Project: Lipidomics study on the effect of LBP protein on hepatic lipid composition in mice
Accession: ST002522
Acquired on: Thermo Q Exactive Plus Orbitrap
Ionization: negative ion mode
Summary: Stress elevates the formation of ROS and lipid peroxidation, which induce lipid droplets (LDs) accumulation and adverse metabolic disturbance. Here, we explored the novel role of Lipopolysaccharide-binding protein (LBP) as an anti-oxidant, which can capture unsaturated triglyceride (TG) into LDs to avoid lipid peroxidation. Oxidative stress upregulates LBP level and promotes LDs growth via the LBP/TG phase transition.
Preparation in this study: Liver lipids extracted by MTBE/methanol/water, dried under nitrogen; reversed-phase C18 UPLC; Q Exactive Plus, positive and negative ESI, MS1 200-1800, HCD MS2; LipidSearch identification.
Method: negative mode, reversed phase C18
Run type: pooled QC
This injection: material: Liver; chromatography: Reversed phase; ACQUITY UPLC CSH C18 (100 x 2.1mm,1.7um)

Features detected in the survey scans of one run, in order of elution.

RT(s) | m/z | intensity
285 | 517.1853 | 1.8e5
285 | 550.8613 | 1.3e5
285 | 441.2042 | 1.2e5
285 | 371.8985 | 1.0e5
285 | 417.2216 | 9.1e4
285 | 482.8741 | 8.9e4
285 | 472.8308 | 8.6e4
285 | 379.9193 | 8.0e4
286 | 508.8729 | 4.6e5
286 | 468.1790 | 2.9e5
286 | 592.8335 | 2.5e5
286 | 493.2027 | 2.0e5
286 | 598.8509 | 1.8e5
286 | 536.1661 | 1.7e5
286 | 703.4537 | 1.4e5
286 | 427.1760 | 1.1e5
286 | 543.1847 | 9.8e4
286 | 779.4351 | 9.5e4
286 | 404.8792 | 9.1e4
286 | 232.9299 | 8.8e4
286 | 588.8355 | 8.1e4
286 | 729.4530 | 7.9e4
286 | 365.8825 | 7.3e4
288 | 446.9031 | 7.6e5
288 | 514.8900 | 6.5e5
288 | 293.1739 | 4.9e5
288 | 235.9243 | 4.4e5
288 | 791.5792 | 4.2e5
288 | 582.8776 | 3.9e5
288 | 456.8586 | 3.8e5
288 | 372.8991 | 3.8e5
288 | 249.9763 | 3.6e5
288 | 722.5951 | 3.1e5
288 | 362.9386 | 2.3e5
288 | 377.2704 | 2.2e5
288 | 644.8476 | 1.8e5
288 | 701.3411 | 1.5e5
288 | 349.2337 | 1.5e5
288 | 387.1121 | 1.3e5
288 | 322.9020 | 1.1e5
288 | 492.8959 | 9.9e4
288 | 455.3157 | 9.8e4
288 | 285.9066 | 9.6e4
288 | 646.4236 | 9.5e4
288 | 790.5815 | 9.4e4
288 | 502.2205 | 9.0e4
288 | 327.2519 | 8.7e4
288 | 563.5012 | 8.3e4
288 | 208.0633 | 8.2e4
288 | 545.3476 | 8.1e4
288 | 540.8182 | 8.0e4
288 | 410.8619 | 7.4e4
288 | 631.1388 | 7.0e4
289 | 394.8882 | 8.2e5
289 | 462.8758 | 3.1e5
289 | 530.8630 | 2.5e5
289 | 402.8824 | 1.6e5
289 | 424.9088 | 1.3e5
289 | 451.3224 | 1.2e5
289 | 666.8379 | 9.9e4
291 | 467.2032 | 1.7e5
291 | 582.8176 | 8.2e4
292 | 508.3534 | 5.3e5
292 | 439.8858 | 1.0e5
292 | 520.8481 | 9.5e4
292 | 576.3410 | 9.3e4
292 | 604.1539 | 7.7e4
295 | 686.8348 | 9.6e4
295 | 498.8465 | 7.4e4
297 | 540.3276 | 5.8e5
297 | 569.3628 | 1.3e5
297 | 566.3430 | 1.3e5
297 | 478.2907 | 1.1e5
297 | 500.2752 | 1.0e5
297 | 564.3278 | 1.0e5
303 | 582.4108 | 7.1e4
314 | 923.5013 | 5.0e5
314 | 492.3428 | 2.0e5
314 | 945.4831 | 1.0e5
315 | 336.8565 | 2.7e5
315 | 367.9040 | 2.3e5
315 | 390.8679 | 1.1e5
315 | 472.8304 | 1.0e5
315 | 452.2755 | 1.0e5
315 | 260.7701 | 8.1e4
316 | 762.5307 | 2.7e5
316 | 804.5029 | 2.5e5
316 | 493.3315 | 1.8e5
316 | 872.4887 | 7.9e4
318 | 341.3038 | 4.5e5
322 | 494.3585 | 3.5e5
323 | 655.4185 | 2.5e5
323 | 967.5658 | 8.9e4
325 | 839.4828 | 2.6e5
325 | 579.3574 | 2.0e5
325 | 1059.5017 | 1.3e5
326 | 671.2928 | 6.3e5
326 | 589.3864 | 2.4e5
326 | 543.3802 | 1.0e5
328 | 504.8619 | 1.0e5
330 | 606.3782 | 1.1e5
330 | 635.3622 | 9.6e4
330 | 214.9984 | 8.5e4
330 | 697.3076 | 7.6e4
330 | 553.4554 | 7.0e4
332 | 459.3241 | 2.1e5
332 | 762.5309 | 1.1e5
339 | 572.8500 | 7.1e4
340 | 490.3544 | 7.3e4
343 | 815.4832 | 2.5e5
344 | 276.7973 | 1.0e5
347 | 211.8809 | 1.1e5
348 | 436.8744 | 1.1e5
349 | 634.4691 | 1.0e5
351 | 882.5463 | 1.8e5
351 | 653.4602 | 1.6e5
351 | 799.1377 | 1.5e5
351 | 719.1456 | 1.3e5
352 | 624.4215 | 2.9e5
352 | 588.4271 | 1.9e5
352 | 692.4079 | 7.1e4
354 | 729.1741 | 6.8e5
354 | 1001.4727 | 5.5e5
354 | 1069.4585 | 2.9e5
354 | 313.0762 | 2.0e5
354 | 995.4560 | 1.9e5
354 | 1137.4454 | 1.7e5
354 | 216.3743 | 1.7e5
354 | 1063.4438 | 1.5e5
354 | 1131.4280 | 1.3e5
354 | 650.4369 | 1.2e5
354 | 223.0265 | 1.1e5
354 | 923.4566 | 1.1e5
354 | 239.0578 | 1.1e5
354 | 1199.4153 | 9.8e4
354 | 965.4215 | 9.6e4
354 | 546.4169 | 9.4e4
354 | 216.6254 | 9.3e4
355 | 750.5306 | 1.4e5
355 | 841.4977 | 1.4e5
355 | 685.3071 | 1.4e5
355 | 1205.4321 | 8.6e4
355 | 987.6156 | 7.8e4
356 | 834.5461 | 7.0e5
356 | 818.5515 | 2.2e5
356 | 489.2500 | 1.9e5
356 | 479.2211 | 1.3e5
358 | 711.3231 | 2.5e5
358 | 536.3843 | 1.7e5
358 | 629.4171 | 1.3e5
358 | 816.5348 | 7.8e4
359 | 922.5990 | 1.3e5
359 | 619.3890 | 7.9e4
359 | 506.3325 | 7.4e4
360 | 431.2445 | 1.2e5
360 | 902.5327 | 1.1e5
360 | 400.9066 | 7.2e4
362 | 590.4431 | 3.6e5
362 | 380.7115 | 2.5e5
362 | 593.4024 | 1.1e5
363 | 583.3745 | 8.2e4
365 | 673.3896 | 4.5e5
365 | 215.0191 | 1.3e5
365 | 859.4702 | 1.0e5
366 | 741.3771 | 2.3e5
366 | 858.5460 | 2.2e5
366 | 468.8936 | 1.1e5
366 | 809.3637 | 1.1e5
366 | 814.5193 | 9.6e4
366 | 536.8807 | 7.4e4
367 | 948.6140 | 8.3e4
368 | 818.5508 | 1.5e5
370 | 316.9457 | 6.0e5
370 | 909.4853 | 4.1e5
370 | 977.4725 | 1.8e5
370 | 1045.4586 | 9.8e4
371 | 694.4252 | 1.3e5
371 | 752.4321 | 8.0e4
373 | 917.5356 | 2.2e5
374 | 248.9588 | 5.6e5
374 | 384.9329 | 4.4e5
374 | 520.9068 | 2.6e5
374 | 495.2181 | 1.4e5
374 | 301.5431 | 1.0e5
374 | 901.5396 | 8.7e4
374 | 443.2199 | 8.1e4
374 | 606.1697 | 7.6e4
374 | 656.8815 | 7.4e4
374 | 664.4161 | 7.4e4
375 | 283.2622 | 7.6e5
375 | 452.9199 | 3.7e5
375 | 588.8944 | 1.9e5
375 | 879.4982 | 1.8e5
375 | 479.3535 | 1.8e5
375 | 470.1947 | 1.6e5
375 | 650.8645 | 1.5e5
375 | 519.2011 | 1.4e5
375 | 469.2189 | 1.4e5
375 | 935.5008 | 1.3e5
375 | 538.1819 | 1.2e5
375 | 911.5652 | 8.2e4
375 | 718.8514 | 7.6e4
375 | 545.1996 | 7.4e4
377 | 978.5901 | 8.9e5
377 | 1029.5876 | 1.3e5
377 | 1000.6113 | 9.0e4
377 | 844.5642 | 7.1e4
378 | 579.3873 | 4.1e5
378 | 309.2779 | 1.8e5
378 | 816.5344 | 1.0e5
378 | 628.4197 | 7.8e4
379 | 670.4300 | 1.3e5
379 | 647.3741 | 1.1e5
379 | 947.4555 | 1.1e5
379 | 572.4323 | 9.9e4
381 | 953.4734 | 4.4e5
381 | 767.4828 | 2.7e5
381 | 1021.4599 | 2.0e5
381 | 204.3745 | 1.2e5
381 | 1089.4460 | 1.2e5
381 | 1015.4395 | 1.0e5
381 | 1083.4294 | 9.7e4
381 | 770.4928 | 9.3e4
381 | 875.4568 | 9.3e4
381 | 923.5007 | 7.1e4
382 | 860.5610 | 4.2e5
382 | 384.8592 | 9.2e4
382 | 814.5193 | 8.4e4
382 | 928.5482 | 7.6e4
384 | 380.7116 | 1.8e5
384 | 969.0126 | 1.7e5
384 | 858.5463 | 1.5e5
385 | 590.4429 | 2.5e5
385 | 855.4983 | 1.4e5
388 | 505.3293 | 7.3e5
388 | 587.2360 | 1.5e5
388 | 866.5505 | 1.4e5
388 | 842.5502 | 1.0e5
389 | 672.4456 | 3.5e5
389 | 790.5619 | 2.1e5
389 | 740.4331 | 1.2e5
389 | 917.5360 | 1.0e5
389 | 607.4596 | 8.7e4
389 | 808.4199 | 8.4e4
389 | 430.9253 | 8.0e4
390 | 832.5340 | 3.4e5
390 | 900.5214 | 1.3e5
390 | 607.4185 | 1.1e5
390 | 597.3899 | 8.1e4
390 | 929.5149 | 7.3e4
392 | 743.4830 | 4.1e5
392 | 368.8867 | 1.1e5
394 | 776.4944 | 1.4e5
394 | 590.4429 | 1.2e5
394 | 610.4419 | 8.5e4
394 | 586.4480 | 8.3e4
396 | 904.5887 | 9.8e4
397 | 861.4854 | 2.9e5
397 | 929.4724 | 1.1e5
397 | 997.4644 | 9.4e4
399 | 935.4999 | 3.5e5
399 | 866.5498 | 1.9e5
399 | 1003.4875 | 1.5e5
399 | 911.5000 | 1.3e5
399 | 435.8912 | 1.1e5
399 | 829.4821 | 1.0e5
399 | 782.4717 | 9.2e4
399 | 1071.4726 | 8.1e4
399 | 805.4970 | 7.8e4
400 | 854.4933 | 3.5e5
400 | 899.5244 | 1.6e5
400 | 691.4237 | 1.3e5
400 | 609.5180 | 8.7e4
400 | 876.4751 | 7.1e4
401 | 819.5134 | 3.2e5
401 | 301.5423 | 8.0e4
403 | 930.6037 | 8.0e4
404 | 858.5457 | 1.1e5
405 | 642.4351 | 3.2e5
405 | 778.4985 | 2.7e5
405 | 577.4481 | 1.2e5
405 | 710.4220 | 1.1e5
405 | 442.8913 | 9.8e4
405 | 684.4451 | 8.1e4
405 | 510.8781 | 7.5e4
407 | 837.4853 | 2.7e5
407 | 905.4705 | 1.1e5
407 | 888.5922 | 8.1e4
408 | 836.5616 | 3.0e5
408 | 896.5402 | 2.7e5
408 | 923.4869 | 1.6e5
409 | 905.5142 | 4.8e5
409 | 459.3240 | 2.9e5
409 | 820.5639 | 1.2e5
409 | 904.5902 | 1.1e5
409 | 917.5348 | 8.4e4
411 | 725.3392 | 4.5e5
411 | 643.4356 | 2.0e5
411 | 699.3236 | 2.0e5
411 | 522.3894 | 2.0e5
411 | 395.2414 | 1.8e5
411 | 633.4042 | 1.6e5
411 | 1151.6971 | 1.6e5
411 | 818.5504 | 1.6e5
411 | 276.7973 | 1.0e5
411 | 617.4174 | 1.0e5
411 | 1351.6636 | 9.1e4
411 | 556.8774 | 7.4e4
412 | 822.5248 | 2.8e5
412 | 901.5398 | 1.3e5
414 | 211.8809 | 1.2e5
415 | 843.5136 | 7.5e5
415 | 737.3390 | 1.7e5
415 | 911.5013 | 1.2e5
415 | 711.3232 | 7.0e4
416 | 686.4609 | 3.4e5
416 | 754.4484 | 1.3e5
416 | 374.9041 | 9.6e4
416 | 930.6042 | 7.8e4
416 | 822.4363 | 7.8e4
418 | 852.4745 | 1.0e5
418 | 238.9299 | 8.4e4
418 | 390.8894 | 7.9e4
419 | 830.4935 | 4.4e5
419 | 842.5504 | 2.9e5
419 | 937.5156 | 1.3e5
419 | 899.4855 | 1.3e5
420 | 869.5291 | 6.9e5
420 | 621.4342 | 1.7e5
420 | 611.4050 | 1.0e5
420 | 804.4777 | 7.5e4
422 | 239.0578 | 4.7e5
422 | 793.1638 | 3.4e5
422 | 223.0264 | 3.3e5
422 | 806.1912 | 3.1e5
422 | 795.1618 | 2.4e5
422 | 794.1650 | 1.9e5
422 | 873.1552 | 1.8e5
422 | 313.0765 | 1.3e5
422 | 875.1543 | 9.5e4
422 | 805.4818 | 7.7e4
423 | 949.5038 | 2.6e5
423 | 306.9171 | 1.3e5
423 | 497.3966 | 1.1e5
423 | 817.4977 | 1.0e5
423 | 861.4847 | 8.4e4
424 | 616.4583 | 4.5e5
424 | 923.4858 | 3.1e5
424 | 858.5465 | 2.6e5
424 | 991.4733 | 1.3e5
424 | 804.5145 | 1.3e5
424 | 1017.4907 | 1.0e5
426 | 795.5139 | 7.3e5
426 | 862.5768 | 4.6e5
426 | 473.3604 | 2.5e5
426 | 808.4886 | 2.1e5
426 | 586.4478 | 1.4e5
426 | 930.5639 | 9.7e4
426 | 864.5034 | 8.8e4
427 | 890.5117 | 3.0e5
427 | 914.5130 | 1.3e5
427 | 863.5040 | 9.2e4
427 | 1026.4878 | 8.0e4
428 | 846.5270 | 5.6e5
428 | 850.5402 | 4.7e5
428 | 704.4467 | 3.3e5
428 | 734.4572 | 1.6e5
428 | 958.4993 | 1.6e5
428 | 699.4289 | 9.9e4
428 | 688.4522 | 8.2e4
428 | 846.5792 | 7.6e4
430 | 940.5268 | 2.3e5
430 | 826.5560 | 1.3e5
430 | 659.3953 | 1.2e5
430 | 301.5420 | 1.1e5
430 | 1008.5146 | 1.1e5
430 | 780.5138 | 9.2e4
431 | 806.4933 | 1.9e5
433 | 955.4882 | 7.1e5
433 | 842.5505 | 5.8e5
433 | 1023.4752 | 3.9e5
433 | 758.4723 | 2.5e5
433 | 1091.4611 | 2.2e5
433 | 204.8783 | 1.8e5
433 | 1017.4554 | 1.6e5
433 | 877.4717 | 1.5e5
433 | 949.4690 | 1.4e5
433 | 939.4633 | 1.2e5
433 | 910.5370 | 1.2e5
433 | 1085.4448 | 1.1e5
433 | 919.4359 | 1.1e5
433 | 333.1331 | 1.1e5
433 | 205.1293 | 9.5e4
433 | 904.4883 | 8.7e4
433 | 945.4590 | 8.3e4
433 | 917.4814 | 8.3e4
433 | 918.4306 | 8.2e4
433 | 204.8842 | 7.7e4
433 | 1159.4473 | 7.7e4
434 | 780.4776 | 3.7e5
